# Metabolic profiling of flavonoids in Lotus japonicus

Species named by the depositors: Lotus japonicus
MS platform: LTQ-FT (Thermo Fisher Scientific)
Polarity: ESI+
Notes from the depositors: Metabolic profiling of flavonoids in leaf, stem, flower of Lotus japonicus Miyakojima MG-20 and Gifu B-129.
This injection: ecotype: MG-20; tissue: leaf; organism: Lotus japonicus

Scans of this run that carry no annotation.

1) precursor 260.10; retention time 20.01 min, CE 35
Ion at 98.08, int. 100 | Ion at 99.06, int. 5 | Ion at 242.10, int. 31 | Ion at 243.13, int. 4

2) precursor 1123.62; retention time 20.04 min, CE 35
Ion at 994.68, int. 9 | Ion at 1065.64, int. 100 | Ion at 1066.64, int. 61 | Ion at 1067.70, int. 18 | Ion at 1105.68, int. 21 | Ion at 1106.69, int. 13 | Ion at 1107.73, int. 5

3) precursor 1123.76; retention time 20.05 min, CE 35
Ion at 994.64, int. 10 | Ion at 995.62, int. 4 | Ion at 1037.59, int. 4 | Ion at 1065.59, int. 100 | Ion at 1066.65, int. 65 | Ion at 1067.66, int. 17 | Ion at 1095.67, int. 4 | Ion at 1105.67, int. 24 | Ion at 1106.68, int. 15 | Ion at 1107.62, int. 5

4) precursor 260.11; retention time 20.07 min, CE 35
Ion at 97.98, int. 100 | Ion at 98.95, int. 6 | Ion at 242.06, int. 33

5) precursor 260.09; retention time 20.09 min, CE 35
Ion at 98.00, int. 100 | Ion at 99.07, int. 5 | Ion at 242.09, int. 31 | Ion at 243.16, int. 5

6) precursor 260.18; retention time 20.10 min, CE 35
Ion at 98.03, int. 100 | Ion at 99.02, int. 6 | Ion at 242.12, int. 33 | Ion at 243.21, int. 5

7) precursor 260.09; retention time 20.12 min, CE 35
Ion at 98.00, int. 100 | Ion at 99.03, int. 4 | Ion at 140.04, int. 4 | Ion at 242.14, int. 34 | Ion at 243.12, int. 5

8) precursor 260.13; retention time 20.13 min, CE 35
Ion at 97.98, int. 100 | Ion at 99.09, int. 5 | Ion at 242.09, int. 31 | Ion at 243.22, int. 5

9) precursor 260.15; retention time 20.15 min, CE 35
Ion at 97.99, int. 100 | Ion at 99.03, int. 6 | Ion at 242.14, int. 32 | Ion at 243.26, int. 5

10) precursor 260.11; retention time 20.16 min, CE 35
Ion at 97.98, int. 100 | Ion at 99.09, int. 6 | Ion at 140.09, int. 5 | Ion at 242.06, int. 32 | Ion at 243.11, int. 4

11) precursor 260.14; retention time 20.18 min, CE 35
Ion at 98.03, int. 100 | Ion at 99.04, int. 6 | Ion at 242.13, int. 31 | Ion at 243.25, int. 4

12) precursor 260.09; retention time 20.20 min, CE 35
Ion at 97.95, int. 100 | Ion at 99.08, int. 6 | Ion at 242.16, int. 31 | Ion at 243.25, int. 4

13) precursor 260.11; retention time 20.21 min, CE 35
Ion at 98.00, int. 100 | Ion at 99.05, int. 5 | Ion at 242.12, int. 32 | Ion at 243.20, int. 5

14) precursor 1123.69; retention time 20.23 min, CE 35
Ion at 994.64, int. 9 | Ion at 995.64, int. 4 | Ion at 1065.63, int. 100 | Ion at 1066.65, int. 59 | Ion at 1067.65, int. 21 | Ion at 1105.69, int. 23 | Ion at 1106.70, int. 13 | Ion at 1107.77, int. 4

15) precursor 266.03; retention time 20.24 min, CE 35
Ion at 249.05, int. 100

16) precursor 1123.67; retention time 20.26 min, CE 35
Ion at 994.55, int. 8 | Ion at 995.56, int. 5 | Ion at 1065.63, int. 100 | Ion at 1066.64, int. 57 | Ion at 1067.63, int. 18 | Ion at 1105.62, int. 26 | Ion at 1106.66, int. 14 | Ion at 1107.68, int. 6

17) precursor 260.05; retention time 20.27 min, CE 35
Ion at 97.99, int. 100 | Ion at 99.09, int. 6 | Ion at 242.10, int. 33 | Ion at 243.22, int. 5

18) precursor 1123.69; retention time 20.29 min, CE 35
Ion at 994.57, int. 6 | Ion at 995.64, int. 5 | Ion at 1065.66, int. 100 | Ion at 1066.65, int. 60 | Ion at 1067.57, int. 20 | Ion at 1105.64, int. 25 | Ion at 1106.68, int. 15 | Ion at 1107.76, int. 4

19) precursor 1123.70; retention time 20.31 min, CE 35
Ion at 994.50, int. 6 | Ion at 995.59, int. 4 | Ion at 1065.67, int. 100 | Ion at 1066.61, int. 58 | Ion at 1067.73, int. 20 | Ion at 1105.63, int. 25 | Ion at 1106.62, int. 17 | Ion at 1107.70, int. 5

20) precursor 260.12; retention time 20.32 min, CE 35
Ion at 97.96, int. 100 | Ion at 99.09, int. 5 | Ion at 242.22, int. 32 | Ion at 243.20, int. 4

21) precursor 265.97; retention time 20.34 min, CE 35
Ion at 249.04, int. 100

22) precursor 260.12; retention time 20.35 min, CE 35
Ion at 98.00, int. 100 | Ion at 99.07, int. 6 | Ion at 242.10, int. 33 | Ion at 243.21, int. 5

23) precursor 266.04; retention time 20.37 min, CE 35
Ion at 249.01, int. 100

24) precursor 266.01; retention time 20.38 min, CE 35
Ion at 249.06, int. 100

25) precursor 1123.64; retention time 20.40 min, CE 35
Ion at 994.54, int. 8 | Ion at 1065.57, int. 100 | Ion at 1066.60, int. 62 | Ion at 1067.64, int. 18 | Ion at 1095.64, int. 4 | Ion at 1105.66, int. 25 | Ion at 1106.62, int. 14 | Ion at 1107.72, int. 5

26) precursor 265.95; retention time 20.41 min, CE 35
Ion at 249.02, int. 100

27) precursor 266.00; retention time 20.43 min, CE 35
Ion at 249.02, int. 100

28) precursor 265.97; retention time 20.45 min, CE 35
Ion at 249.01, int. 100

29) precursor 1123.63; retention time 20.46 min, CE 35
Ion at 994.54, int. 7 | Ion at 1065.57, int. 100 | Ion at 1066.59, int. 66 | Ion at 1067.72, int. 18 | Ion at 1105.62, int. 23 | Ion at 1106.66, int. 17 | Ion at 1107.77, int. 5

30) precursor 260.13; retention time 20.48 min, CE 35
Ion at 97.97, int. 100 | Ion at 99.06, int. 5 | Ion at 242.13, int. 35
